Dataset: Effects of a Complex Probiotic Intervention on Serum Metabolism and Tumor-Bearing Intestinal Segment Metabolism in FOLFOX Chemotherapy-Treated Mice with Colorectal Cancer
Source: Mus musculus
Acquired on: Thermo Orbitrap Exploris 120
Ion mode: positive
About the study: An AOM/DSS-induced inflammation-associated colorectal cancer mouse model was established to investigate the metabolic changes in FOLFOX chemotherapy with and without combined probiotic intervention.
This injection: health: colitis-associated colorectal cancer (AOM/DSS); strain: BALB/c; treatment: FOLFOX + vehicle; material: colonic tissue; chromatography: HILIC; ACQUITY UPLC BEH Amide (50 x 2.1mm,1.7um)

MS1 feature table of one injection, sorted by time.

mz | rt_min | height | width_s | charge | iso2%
246.119 | 3.48 | 3.6e5 | 4 | - | -
188.176 | 3.49 | 2.8e6 | 37 | - | -
190.993 | 3.49 | 4.8e5 | 3 | - | -
91.058 | 3.49 | 4.8e5 | 3 | - | -
212.974 | 3.49 | 4.5e5 | 3 | - | -
137.071 | 3.49 | 3.6e5 | 11 | - | -
184.920 | 3.49 | 2.7e5 | 9 | - | -
253.923 | 3.49 | 2.6e5 | 9 | - | -
246.108 | 3.50 | 1.1e6 | 5 | 1 | -
166.053 | 3.50 | 6.7e5 | 5 | - | -
384.150 | 3.50 | 5.0e5 | 9 | - | -
70.065 | 3.50 | 3.8e5 | 15 | - | -
78.956 | 3.50 | 3.1e5 | 11 | - | -
367.143 | 3.50 | 2.9e5 | 5 | - | -
75.055 | 3.50 | 2.4e5 | 10 | - | -
120.065 | 3.52 | 2.1e6 | 13 | - | -
206.048 | 3.52 | 1.6e6 | 3 | - | -
288.166 | 3.52 | 1.1e6 | 3 | - | -
142.134 | 3.52 | 5.9e5 | 7 | - | -
199.119 | 3.52 | 4.4e5 | 5 | - | -
270.156 | 3.52 | 3.3e5 | 4 | - | -
239.150 | 3.52 | 3.2e5 | 15 | - | -
213.098 | 3.53 | 1.8e6 | 13 | 1 | -
318.986 | 3.53 | 1.1e6 | 3 | - | -
178.107 | 3.53 | 1.1e6 | 11 | 1 | -
379.008 | 3.53 | 1.0e6 | 3 | - | -
332.095 | 3.53 | 9.9e5 | 3 | - | -
227.114 | 3.53 | 8.6e5 | 11 | 1 | -
354.077 | 3.53 | 6.3e5 | 3 | - | -
289.187 | 3.53 | 5.6e5 | 7 | - | -
310.113 | 3.53 | 5.2e5 | 3 | - | -
400.989 | 3.53 | 4.3e5 | 2 | - | -
274.092 | 3.53 | 4.2e5 | 3 | - | -
330.191 | 3.53 | 3.5e5 | 3 | - | -
292.102 | 3.53 | 3.0e5 | 3 | - | -
255.145 | 3.53 | 2.9e5 | 6 | - | -
253.015 | 3.54 | 2.5e6 | 3 | - | -
213.022 | 3.54 | 2.4e6 | 3 | - | -
381.073 | 3.54 | 1.6e6 | 3 | - | -
273.043 | 3.54 | 1.3e6 | 3 | - | -
295.025 | 3.54 | 1.1e6 | 4 | - | -
337.109 | 3.54 | 7.5e5 | 3 | - | -
521.283 | 3.54 | 7.4e5 | 3 | - | -
275.171 | 3.54 | 5.8e5 | 4 | - | -
226.079 | 3.54 | 5.6e5 | 3 | - | -
441.094 | 3.54 | 5.0e5 | 3 | - | -
102.055 | 3.54 | 3.9e5 | 10 | - | -
298.000 | 3.54 | 3.4e5 | 7 | - | -
120.011 | 3.54 | 3.3e5 | 5 | - | -
306.159 | 3.54 | 3.2e5 | 3 | - | -
375.235 | 3.54 | 3.0e5 | 3 | - | -
131.047 | 3.54 | 2.8e5 | 3 | - | -
160.108 | 3.54 | 2.6e5 | 3 | - | -
232.166 | 3.54 | 2.2e5 | 7 | - | -
101.071 | 3.55 | 2.0e6 | 5 | - | -
241.095 | 3.55 | 1.7e6 | 3 | - | -
185.032 | 3.55 | 1.5e6 | 3 | - | -
695.194 | 3.55 | 1.3e6 | 3 | - | -
263.077 | 3.55 | 1.3e6 | 3 | - | -
207.014 | 3.55 | 1.2e6 | 3 | - | -
709.345 | 3.55 | 7.8e5 | 3 | 1 | -
505.161 | 3.55 | 6.5e5 | 3 | - | -
151.048 | 3.55 | 6.1e5 | 3 | - | -
444.069 | 3.55 | 5.5e5 | 3 | - | -
385.256 | 3.55 | 5.4e5 | 4 | - | -
152.032 | 3.55 | 5.1e5 | 3 | - | -
231.109 | 3.55 | 4.7e5 | 4 | - | -
612.120 | 3.55 | 4.3e5 | 3 | - | -
375.065 | 3.55 | 3.7e5 | 3 | - | -
173.103 | 3.55 | 3.1e5 | 13 | - | -
248.160 | 3.55 | 3.0e5 | 5 | - | -
303.203 | 3.55 | 2.5e5 | 9 | - | -
465.245 | 3.55 | 2.2e5 | 3 | - | -
256.094 | 3.55 | 2.2e5 | 4 | - | -
318.065 | 3.56 | 1.9e6 | 4 | 1 | -
422.106 | 3.56 | 1.4e6 | 7 | 1 | 7
218.150 | 3.56 | 1.2e6 | 5 | - | -
359.204 | 3.56 | 8.9e5 | 3 | - | -
486.116 | 3.56 | 6.6e5 | 3 | - | -
340.047 | 3.56 | 6.0e5 | 5 | - | -
80.049 | 3.56 | 4.6e5 | 4 | - | -
105.068 | 3.56 | 4.4e5 | 3 | - | -
109.102 | 3.56 | 3.5e5 | 3 | - | -
276.018 | 3.56 | 3.4e5 | 9 | - | -
400.068 | 3.56 | 2.3e5 | 3 | - | -
145.108 | 3.56 | 2.3e5 | 13 | - | -
170.128 | 3.56 | 2.2e5 | 13 | - | -
92.098 | 3.57 | 3.1e6 | 3 | - | -
345.076 | 3.57 | 1.5e6 | 5 | 1 | -
150.014 | 3.57 | 1.3e6 | 5 | - | -
318.191 | 3.57 | 8.4e5 | 3 | 1 | -
513.127 | 3.57 | 6.8e5 | 3 | - | -
215.139 | 3.57 | 6.1e5 | 6 | - | -
277.038 | 3.57 | 5.7e5 | 5 | - | -
500.319 | 3.57 | 2.8e5 | 5 | - | -
287.146 | 3.57 | 2.7e5 | 3 | - | -
472.100 | 3.57 | 2.6e5 | 4 | - | -
445.089 | 3.57 | 2.5e5 | 3 | - | -
255.978 | 3.57 | 2.4e5 | 7 | - | -
424.029 | 3.57 | 2.3e5 | 5 | - | -
367.058 | 3.57 | 2.3e5 | 5 | - | -
299.020 | 3.57 | 2.2e5 | 5 | - | -
244.075 | 3.58 | 2.6e6 | 3 | 1 | -
283.083 | 3.58 | 2.5e6 | 3 | 1 | -
258.110 | 3.58 | 2.1e6 | 3 | - | -
261.101 | 3.58 | 2.0e6 | 3 | - | -
255.097 | 3.58 | 1.8e6 | 8 | 1 | -
745.420 | 3.58 | 9.9e5 | 3 | 1 | -
299.057 | 3.58 | 9.7e5 | 3 | - | -
203.114 | 3.58 | 7.9e5 | 5 | - | -
247.129 | 3.58 | 7.5e5 | 3 | - | -
280.092 | 3.58 | 6.2e5 | 3 | - | -
220.105 | 3.58 | 5.7e5 | 3 | - | -
304.049 | 3.58 | 5.6e5 | 5 | - | -
87.055 | 3.58 | 4.2e5 | 7 | - | -
123.055 | 3.58 | 4.0e5 | 10 | - | -
232.017 | 3.58 | 3.6e5 | 6 | - | -
276.155 | 3.58 | 3.2e5 | 3 | - | -
261.119 | 3.58 | 3.1e5 | 3 | - | -
318.177 | 3.58 | 2.9e5 | 3 | - | -
236.079 | 3.58 | 2.6e5 | 3 | - | -
331.060 | 3.58 | 2.6e5 | 5 | - | -
337.981 | 3.58 | 2.4e5 | 5 | - | -
499.111 | 3.58 | 2.3e5 | 3 | - | -
209.128 | 3.58 | 2.3e5 | 3 | - | -
259.028 | 3.58 | 2.1e5 | 7 | - | -
253.999 | 3.58 | 2.1e5 | 5 | - | -
83.060 | 3.59 | 3.0e6 | 13 | - | -
288.228 | 3.59 | 2.8e6 | 4 | 1 | -
231.170 | 3.59 | 1.6e6 | 3 | - | -
304.198 | 3.59 | 1.3e6 | 4 | 1 | -
262.128 | 3.59 | 8.6e5 | 3 | - | -
113.084 | 3.59 | 6.3e5 | 3 | - | -
174.112 | 3.59 | 5.2e5 | 3 | - | -
131.081 | 3.59 | 2.7e5 | 3 | - | -
199.007 | 3.59 | 2.5e5 | 6 | - | -
132.102 | 3.60 | 1.3e6 | 6 | - | -
234.046 | 3.60 | 5.2e5 | 3 | - | -
190.082 | 3.60 | 4.7e5 | 4 | - | -
274.128 | 3.60 | 4.6e5 | 3 | - | -
212.064 | 3.60 | 4.3e5 | 3 | - | -
238.999 | 3.60 | 2.8e5 | 5 | - | -
117.102 | 3.60 | 2.2e5 | 13 | - | -
147.114 | 3.62 | 7.1e5 | 3 | - | -
360.202 | 3.62 | 3.7e5 | 4 | - | -
189.179 | 3.62 | 2.9e5 | 36 | - | -
914.493 | 3.62 | 2.6e5 | 3 | - | -
218.113 | 3.62 | 2.4e5 | 3 | - | -
171.088 | 3.63 | 2.6e6 | 3 | 1 | 9
260.027 | 3.63 | 1.0e6 | 3 | - | -
238.045 | 3.63 | 8.7e5 | 3 | - | -
259.140 | 3.63 | 8.5e5 | 4 | - | -
202.166 | 3.63 | 6.5e5 | 7 | - | -
316.175 | 3.63 | 6.0e5 | 3 | - | -
371.113 | 3.63 | 5.5e5 | 5 | - | -
246.181 | 3.63 | 5.5e5 | 4 | - | -
172.133 | 3.63 | 4.7e5 | 3 | - | -
389.215 | 3.63 | 3.7e5 | 3 | - | -
233.113 | 3.63 | 2.8e5 | 3 | - | -
301.150 | 3.63 | 2.2e5 | 3 | - | -
216.063 | 3.64 | 7.5e5 | 3 | - | -
107.967 | 3.64 | 7.0e5 | 13 | - | -
112.092 | 3.64 | 5.4e5 | 5 | - | -
113.084 | 3.64 | 5.4e5 | 3 | - | -
174.149 | 3.64 | 5.1e5 | 3 | - | -
112.083 | 3.64 | 3.3e5 | 4 | - | -
385.129 | 3.65 | 1.5e6 | 4 | - | -
184.980 | 3.65 | 5.0e5 | 3 | - | -
345.188 | 3.65 | 3.9e5 | 3 | - | -
351.200 | 3.65 | 2.4e5 | 8 | - | -
578.305 | 3.66 | 1.8e6 | 3 | - | -
442.277 | 3.66 | 9.8e5 | 11 | 1 | -
260.160 | 3.66 | 8.2e5 | 3 | - | -
184.133 | 3.66 | 4.8e5 | 5 | - | -
612.299 | 3.66 | 4.0e5 | 3 | - | -
300.202 | 3.66 | 3.6e5 | 5 | - | -
434.189 | 3.66 | 3.4e5 | 5 | - | -
373.219 | 3.66 | 3.2e5 | 13 | - | -
100.076 | 3.67 | 1.4e6 | 4 | - | -
245.150 | 3.67 | 3.9e5 | 3 | - | -
214.112 | 3.67 | 3.2e5 | 5 | - | -
545.286 | 3.67 | 2.3e5 | 5 | - | -
287.135 | 3.67 | 2.3e5 | 4 | - | -
161.130 | 3.68 | 3.0e6 | 3 | - | -
448.143 | 3.68 | 2.1e6 | 3 | - | -
365.069 | 3.68 | 1.6e6 | 3 | - | -
434.128 | 3.68 | 1.4e6 | 3 | - | -
663.236 | 3.68 | 6.6e5 | 3 | - | -
682.389 | 3.68 | 6.4e5 | 3 | - | -
381.043 | 3.68 | 3.8e5 | 3 | - | -
362.095 | 3.69 | 2.0e6 | 3 | 1 | -
336.088 | 3.69 | 1.8e6 | 3 | - | -
184.073 | 3.69 | 1.8e6 | 4 | - | -
505.169 | 3.69 | 1.2e6 | 3 | - | -
622.172 | 3.69 | 1.1e6 | 3 | - | -
448.234 | 3.69 | 8.5e5 | 4 | - | -
125.001 | 3.69 | 8.3e5 | 3 | - | -
407.117 | 3.69 | 7.8e5 | 3 | - | -
255.065 | 3.69 | 6.0e5 | 3 | - | -
414.186 | 3.69 | 5.6e5 | 3 | - | -
277.046 | 3.69 | 2.6e5 | 3 | - | -
71.073 | 3.69 | 2.5e5 | 3 | - | -
274.187 | 3.71 | 2.9e6 | 5 | 1 | -
189.123 | 3.71 | 2.8e6 | 4 | 1 | -
329.218 | 3.71 | 2.4e6 | 7 | 1 | -
284.106 | 3.71 | 2.3e6 | 4 | - | -
361.088 | 3.71 | 1.7e6 | 3 | - | -
347.109 | 3.71 | 1.1e6 | 3 | - | -
404.131 | 3.71 | 1.0e6 | 3 | - | -
384.064 | 3.71 | 9.2e5 | 3 | - | -
128.953 | 3.71 | 8.6e5 | 4 | - | -
557.340 | 3.71 | 3.4e5 | 4 | - | -
592.319 | 3.71 | 2.6e5 | 5 | - | -
338.182 | 3.71 | 2.3e5 | 9 | - | -
264.040 | 3.72 | 1.7e6 | 3 | - | -
225.207 | 3.72 | 1.3e6 | 59 | 1 | -
220.066 | 3.72 | 1.2e6 | 3 | - | -
220.019 | 3.72 | 1.1e6 | 3 | - | -
345.213 | 3.72 | 9.3e5 | 9 | - | -
357.225 | 3.72 | 6.4e5 | 8 | - | -
266.076 | 3.72 | 5.6e5 | 3 | - | -
369.091 | 3.72 | 5.5e5 | 3 | - | -
348.090 | 3.72 | 4.7e5 | 5 | - | -
217.155 | 3.72 | 4.4e5 | 3 | - | -
241.049 | 3.72 | 2.9e5 | 3 | - | -
102.128 | 3.72 | 2.4e5 | 54 | - | -
235.993 | 3.72 | 2.2e5 | 7 | - | -
286.151 | 3.73 | 2.4e6 | 3 | - | -
133.061 | 3.73 | 2.4e6 | 10 | - | -
302.146 | 3.73 | 7.0e5 | 4 | - | -
275.135 | 3.73 | 6.0e5 | 3 | - | -
360.224 | 3.73 | 5.5e5 | 9 | - | -
416.225 | 3.73 | 4.2e5 | 2 | - | -
385.066 | 3.73 | 4.1e5 | 3 | - | -
429.245 | 3.73 | 3.4e5 | 3 | - | -
370.071 | 3.73 | 3.1e5 | 3 | - | -
281.106 | 3.73 | 2.5e5 | 14 | - | -
113.071 | 3.73 | 2.5e5 | 5 | - | -
429.062 | 3.74 | 1.5e6 | 3 | - | -
284.135 | 3.74 | 1.2e6 | 6 | 1 | -
270.119 | 3.74 | 9.7e5 | 6 | - | -
635.326 | 3.74 | 9.2e5 | 3 | 1 | -
195.003 | 3.74 | 8.3e5 | 3 | - | -
254.019 | 3.74 | 8.1e5 | 2 | - | -
332.170 | 3.74 | 7.4e5 | 3 | - | -
435.076 | 3.74 | 7.3e5 | 3 | - | -
276.001 | 3.74 | 6.6e5 | 3 | - | -
417.246 | 3.74 | 5.1e5 | 3 | - | -
587.351 | 3.74 | 5.0e5 | 4 | - | -
620.080 | 3.74 | 4.9e5 | 2 | - | -
451.044 | 3.74 | 4.5e5 | 3 | - | -
598.097 | 3.74 | 3.8e5 | 2 | - | -
175.108 | 3.74 | 3.5e5 | 4 | - | -
538.174 | 3.74 | 3.4e5 | 3 | - | -
241.129 | 3.74 | 3.1e5 | 5 | - | -
347.229 | 3.74 | 3.0e5 | 3 | - | -
604.112 | 3.74 | 2.7e5 | 3 | - | -
357.249 | 3.74 | 2.6e5 | 3 | - | -
273.167 | 3.74 | 2.4e5 | 4 | - | -
403.230 | 3.74 | 2.4e5 | 6 | - | -
616.333 | 3.74 | 2.3e5 | 4 | - | -
174.014 | 3.74 | 2.2e5 | 3 | - | -
255.145 | 3.74 | 2.2e5 | 13 | - | -
361.059 | 3.75 | 2.6e6 | 4 | 1 | -
367.073 | 3.75 | 2.5e6 | 4 | 1 | -
107.065 | 3.75 | 2.3e6 | 3 | - | -
375.198 | 3.75 | 1.9e6 | 3 | - | -
318.166 | 3.75 | 1.6e6 | 3 | 2 | -
149.058 | 3.75 | 1.2e6 | 3 | - | -
401.214 | 3.75 | 1.1e6 | 4 | 1 | -
153.077 | 3.75 | 1.0e6 | 3 | - | -
169.058 | 3.75 | 9.7e5 | 4 | - | -
207.998 | 3.75 | 8.3e5 | 5 | - | -
185.032 | 3.75 | 6.5e5 | 5 | - | -
232.165 | 3.75 | 6.3e5 | 3 | - | -
270.145 | 3.75 | 6.3e5 | 15 | - | -
334.663 | 3.75 | 6.2e5 | 3 | - | -
373.087 | 3.75 | 5.9e5 | 3 | - | -
318.177 | 3.75 | 5.7e5 | 3 | - | -
388.255 | 3.75 | 4.8e5 | 3 | - | -
365.105 | 3.75 | 4.7e5 | 4 | - | -
400.255 | 3.75 | 4.1e5 | 4 | - | -
135.060 | 3.75 | 3.6e5 | 3 | - | -
288.144 | 3.75 | 3.6e5 | 5 | - | -
381.079 | 3.75 | 3.5e5 | 3 | - | -
395.069 | 3.75 | 3.5e5 | 4 | - | -
408.213 | 3.75 | 3.5e5 | 3 | - | -
155.042 | 3.75 | 3.2e5 | 3 | - | -
323.097 | 3.75 | 3.2e5 | 3 | - | -
115.086 | 3.75 | 2.9e5 | 6 | - | -
173.103 | 3.75 | 2.8e5 | 7 | - | -
317.083 | 3.75 | 2.7e5 | 3 | - | -
329.156 | 3.75 | 2.5e5 | 3 | - | -
243.655 | 3.75 | 2.5e5 | 5 | - | -
374.240 | 3.75 | 2.5e5 | 5 | - | -
339.064 | 3.75 | 2.4e5 | 3 | - | -
339.075 | 3.75 | 2.2e5 | 3 | - | -
175.119 | 3.76 | 2.5e6 | 18 | - | -
578.305 | 3.76 | 2.4e6 | 3 | 1 | -
389.055 | 3.76 | 1.5e6 | 4 | - | -
383.041 | 3.76 | 1.5e6 | 5 | 1 | -
302.207 | 3.76 | 9.6e5 | 3 | - | -
317.218 | 3.76 | 7.7e5 | 5 | 1 | -
549.281 | 3.76 | 7.0e5 | 4 | 1 | -
558.091 | 3.76 | 5.3e5 | 3 | - | -
257.124 | 3.76 | 4.4e5 | 12 | - | -
377.034 | 3.76 | 4.4e5 | 4 | - | -
375.260 | 3.76 | 4.3e5 | 3 | - | -
552.077 | 3.76 | 3.7e5 | 3 | - | -
580.073 | 3.76 | 3.5e5 | 3 | - | -
574.061 | 3.76 | 3.5e5 | 4 | - | -
371.240 | 3.76 | 2.6e5 | 5 | - | -
564.104 | 3.76 | 2.4e5 | 3 | - | -
402.246 | 3.76 | 2.3e5 | 5 | - | -
175.071 | 3.77 | 2.7e6 | 3 | - | -
444.282 | 3.77 | 6.1e5 | 4 | - | -
181.085 | 3.77 | 6.0e5 | 3 | - | -
405.028 | 3.77 | 4.5e5 | 5 | - | -
399.015 | 3.77 | 4.1e5 | 4 | - | -
157.061 | 3.77 | 2.4e5 | 3 | - | -
246.181 | 3.78 | 1.6e6 | 4 | - | -
214.006 | 3.78 | 1.1e6 | 6 | - | -
284.160 | 3.78 | 8.4e5 | 7 | 1 | -
221.642 | 3.78 | 4.6e5 | 5 | - | -
229.980 | 3.78 | 3.8e5 | 4 | - | -
446.236 | 3.78 | 3.4e5 | 4 | - | -
407.732 | 3.78 | 2.3e5 | 4 | 2 | -
150.112 | 3.79 | 2.6e6 | 22 | 1 | -
203.139 | 3.79 | 1.1e6 | 3 | - | -
346.172 | 3.79 | 5.0e5 | 4 | - | -
201.087 | 3.79 | 4.1e5 | 3 | - | -
480.257 | 3.79 | 3.9e5 | 7 | - | -
447.725 | 3.79 | 3.7e5 | 3 | - | -
247.093 | 3.79 | 3.5e5 | 3 | - | -
303.177 | 3.79 | 2.9e5 | 3 | - | -
249.108 | 3.79 | 2.6e5 | 4 | - | -
276.144 | 3.81 | 1.8e6 | 3 | - | -
347.044 | 3.81 | 7.3e5 | 3 | - | -
369.026 | 3.81 | 5.2e5 | 3 | - | -
288.130 | 3.81 | 3.8e5 | 3 | - | -
353.058 | 3.81 | 3.4e5 | 3 | - | -
375.040 | 3.81 | 2.5e5 | 3 | - | -
346.060 | 3.81 | 2.5e5 | 7 | - | -
385.000 | 3.81 | 2.3e5 | 3 | - | -
178.009 | 3.82 | 2.9e6 | 6 | 1 | -
134.045 | 3.82 | 2.4e6 | 7 | 1 | -
176.066 | 3.82 | 1.1e6 | 3 | - | -
333.028 | 3.82 | 7.0e5 | 5 | - | -
602.308 | 3.82 | 6.4e5 | 5 | 1 | -
355.010 | 3.82 | 5.7e5 | 5 | - | -
193.983 | 3.82 | 5.6e5 | 7 | - | -
369.213 | 3.82 | 4.5e5 | 9 | - | -
88.039 | 3.82 | 3.8e5 | 7 | - | -
245.124 | 3.82 | 2.3e5 | 4 | - | -
384.115 | 3.83 | 2.4e6 | 3 | - | -
174.087 | 3.83 | 2.1e6 | 36 | - | -
334.186 | 3.83 | 1.8e6 | 3 | - | -
357.213 | 3.83 | 1.1e6 | 4 | 1 | -
199.991 | 3.83 | 9.1e5 | 8 | - | -
314.171 | 3.83 | 6.3e5 | 9 | 1 | -
319.017 | 3.83 | 3.3e5 | 3 | - | -
178.993 | 3.83 | 3.1e5 | 7 | - | -
370.984 | 3.83 | 2.6e5 | 6 | - | -
231.097 | 3.83 | 2.3e5 | 5 | - | -
349.002 | 3.83 | 2.2e5 | 5 | - | -
387.140 | 3.84 | 6.9e5 | 4 | 1 | -
740.877 | 3.84 | 6.2e5 | 3 | 2 | -
215.964 | 3.84 | 3.6e5 | 8 | - | -
218.125 | 3.84 | 2.9e5 | 3 | - | -
302.135 | 3.84 | 2.7e5 | 4 | - | -
231.134 | 3.84 | 2.5e5 | 3 | - | -
579.287 | 3.84 | 2.4e5 | 3 | - | -
331.209 | 3.85 | 2.2e6 | 4 | 1 | -
276.167 | 3.85 | 2.0e6 | 5 | - | -
220.118 | 3.85 | 1.4e6 | 4 | - | -
430.205 | 3.85 | 1.1e6 | 4 | 1 | -
258.145 | 3.85 | 1.0e6 | 3 | - | -
303.130 | 3.85 | 9.9e5 | 4 | - | -
487.263 | 3.85 | 8.7e5 | 3 | 1 | -
162.076 | 3.85 | 8.4e5 | 4 | - | -
414.271 | 3.85 | 3.4e5 | 4 | - | -
324.097 | 3.85 | 3.2e5 | 3 | - | -
156.102 | 3.85 | 2.8e5 | 4 | - | -
219.097 | 3.86 | 1.1e6 | 4 | - | -
235.129 | 3.86 | 6.7e5 | 6 | - | -
264.061 | 3.86 | 5.9e5 | 3 | - | -
615.321 | 3.86 | 3.5e5 | 3 | - | -
402.209 | 3.86 | 3.5e5 | 4 | - | -
347.192 | 3.86 | 3.0e5 | 3 | - | -
389.215 | 3.86 | 2.5e5 | 4 | - | -
306.155 | 3.88 | 2.2e6 | 3 | - | -
276.156 | 3.88 | 2.1e6 | 3 | - | -
266.123 | 3.88 | 9.9e5 | 4 | - | -
157.083 | 3.88 | 7.3e5 | 21 | - | -
91.050 | 3.88 | 6.6e5 | 28 | - | -
288.105 | 3.88 | 3.9e5 | 4 | - | -
144.927 | 3.88 | 3.3e5 | 13 | - | -
172.072 | 3.88 | 3.0e5 | 3 | - | -
310.087 | 3.88 | 3.0e5 | 4 | - | -
312.695 | 3.88 | 2.1e5 | 9 | - | -
